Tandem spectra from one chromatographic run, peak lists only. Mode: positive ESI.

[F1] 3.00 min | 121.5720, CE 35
mz <- c(61.040)
intensity <- c(100)

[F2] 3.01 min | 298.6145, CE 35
mz <- c(166.072, 167.076)
intensity <- c(100, 6)

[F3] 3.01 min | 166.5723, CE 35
mz <- c(110.035, 120.081, 135.030, 149.046)
intensity <- c(21, 56, 9, 100)

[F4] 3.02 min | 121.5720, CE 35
mz <- c(61.040)
intensity <- c(100)

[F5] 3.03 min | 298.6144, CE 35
mz <- c(166.072, 167.076)
intensity <- c(100, 6)

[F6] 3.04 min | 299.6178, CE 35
mz <- c(166.072, 167.069, 167.076)
intensity <- c(100, 15, 90)

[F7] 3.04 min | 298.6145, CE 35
mz <- c(166.072, 167.076)
intensity <- c(100, 7)

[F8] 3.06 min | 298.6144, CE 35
mz <- c(166.072, 167.076)
intensity <- c(100, 6)

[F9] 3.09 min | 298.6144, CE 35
mz <- c(166.072, 167.076)
intensity <- c(100, 6)

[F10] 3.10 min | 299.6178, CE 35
mz <- c(166.072, 167.069, 167.076)
intensity <- c(96, 13, 100)

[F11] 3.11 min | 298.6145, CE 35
mz <- c(166.072, 167.076)
intensity <- c(100, 6)

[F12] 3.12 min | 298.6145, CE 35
mz <- c(166.072, 167.076)
intensity <- c(100, 5)

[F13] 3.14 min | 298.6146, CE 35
mz <- c(166.072, 167.076)
intensity <- c(100, 5)

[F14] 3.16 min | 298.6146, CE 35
mz <- c(166.072, 167.076)
intensity <- c(100, 6)

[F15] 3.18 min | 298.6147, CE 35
mz <- c(166.072, 167.076)
intensity <- c(100, 7)

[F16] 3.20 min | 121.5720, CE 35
mz <- c(61.040)
intensity <- c(100)

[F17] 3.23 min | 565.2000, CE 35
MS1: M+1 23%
mz <- c(151.061, 152.065, 226.367)
intensity <- c(100, 5, 5)

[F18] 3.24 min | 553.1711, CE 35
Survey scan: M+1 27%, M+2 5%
mz <- c(151.061, 152.065, 182.027)
intensity <- c(100, 6, 4)

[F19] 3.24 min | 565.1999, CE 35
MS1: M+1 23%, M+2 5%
mz <- c(151.061, 152.065, 226.376)
intensity <- c(100, 6, 6)

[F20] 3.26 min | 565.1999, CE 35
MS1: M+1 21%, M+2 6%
mz <- c(151.061, 152.065, 226.377)
intensity <- c(100, 6, 6)

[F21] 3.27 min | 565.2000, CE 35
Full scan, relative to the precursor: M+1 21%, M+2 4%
mz <- c(151.061, 152.065)
intensity <- c(100, 6)

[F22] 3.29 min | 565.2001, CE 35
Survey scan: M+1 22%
mz <- c(151.061, 152.065)
intensity <- c(100, 6)

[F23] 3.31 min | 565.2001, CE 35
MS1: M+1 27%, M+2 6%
mz <- c(151.061, 152.065)
intensity <- c(100, 6)

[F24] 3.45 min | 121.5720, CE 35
mz <- c(61.040)
intensity <- c(100)

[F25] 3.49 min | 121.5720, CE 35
mz <- c(61.040)
intensity <- c(100)

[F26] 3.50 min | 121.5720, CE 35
mz <- c(61.040)
intensity <- c(100)

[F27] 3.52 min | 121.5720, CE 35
mz <- c(61.040)
intensity <- c(100)

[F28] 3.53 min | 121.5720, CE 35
mz <- c(61.040)
intensity <- c(100)

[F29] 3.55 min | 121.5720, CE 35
mz <- c(61.040)
intensity <- c(100)

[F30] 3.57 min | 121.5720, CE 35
mz <- c(61.040)
intensity <- c(100)

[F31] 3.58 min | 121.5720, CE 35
mz <- c(61.040)
intensity <- c(100)

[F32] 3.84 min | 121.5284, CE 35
mz <- c(61.040)
intensity <- c(100)

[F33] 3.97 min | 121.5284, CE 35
mz <- c(61.040)
intensity <- c(100)

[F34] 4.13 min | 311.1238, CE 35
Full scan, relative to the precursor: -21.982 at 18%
mz <- c(180.088, 181.092)
intensity <- c(100, 8)

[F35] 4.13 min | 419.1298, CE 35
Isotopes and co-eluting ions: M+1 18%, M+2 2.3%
mz <- c(61.040, 137.060, 156.077, 164.082, 165.055, 166.058, 183.065, 209.081)
intensity <- c(69, 4, 9, 5, 100, 9, 34, 4)

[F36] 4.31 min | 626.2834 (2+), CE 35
mz <- c(143.081, 157.097, 171.077, 173.092, 188.071, 189.074, 205.097, 206.101, 213.124, 226.372, 268.129, 286.140, 383.193, 384.197, 399.672, 414.236, 448.199, 448.700, 513.241, 553.261, 628.268, 671.311, 699.307, 700.309, 798.338, 799.339, 841.381, 842.387, 851.369, 869.374, 870.375, 871.385, 895.389, 966.426, 967.429, 1067.463)
intensity <- c(8, 12, 30, 14, 56, 12, 15, 8, 12, 100, 9, 47, 51, 9, 9, 10, 21, 16, 8, 13, 15, 26, 28, 9, 27, 8, 26, 13, 8, 79, 37, 9, 8, 8, 9, 9)

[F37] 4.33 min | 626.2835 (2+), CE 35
mz <- c(157.097, 171.077, 173.092, 173.129, 188.071, 189.074, 201.123, 205.097, 206.101, 213.124, 226.350, 226.362, 226.379, 226.403, 268.130, 286.140, 383.192, 384.196, 399.673, 414.235, 415.236, 448.199, 448.701, 628.269, 671.310, 699.305, 700.305, 798.340, 799.333, 841.380, 842.383, 851.364, 869.376, 870.382, 871.382, 927.294)
intensity <- c(9, 20, 15, 6, 100, 31, 7, 23, 12, 22, 8, 43, 70, 6, 6, 34, 42, 9, 7, 13, 6, 16, 8, 12, 16, 17, 7, 19, 8, 25, 9, 6, 69, 27, 6, 6)

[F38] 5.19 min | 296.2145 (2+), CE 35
mz <- c(72.081, 87.044, 88.076, 98.096, 113.060, 116.071, 116.107, 158.118, 159.121, 226.376, 238.173, 296.214, 318.228, 416.301, 417.305, 434.311, 435.314, 436.318, 462.307)
intensity <- c(15, 5, 6, 23, 10, 41, 8, 51, 5, 14, 14, 46, 13, 16, 5, 100, 28, 5, 7)

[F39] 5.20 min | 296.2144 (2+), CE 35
mz <- c(72.081, 87.044, 88.076, 98.096, 113.060, 116.071, 116.107, 158.118, 226.372, 238.173, 238.674, 296.215, 318.227, 416.302, 434.312, 435.315, 436.317, 462.306)
intensity <- c(10, 6, 10, 30, 10, 32, 4, 52, 25, 14, 4, 42, 17, 15, 100, 28, 5, 7)

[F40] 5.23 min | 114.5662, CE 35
mz <- c(69.070, 70.065, 86.071)
intensity <- c(27, 11, 100)

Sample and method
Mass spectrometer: Thermo Orbitrap Exploris 480
Run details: run type: pooled QC; material: Urine; chromatography: Reversed phase; ACQUITY UPLC HSS C18 (100 x 2.1mm,1.8um)
Data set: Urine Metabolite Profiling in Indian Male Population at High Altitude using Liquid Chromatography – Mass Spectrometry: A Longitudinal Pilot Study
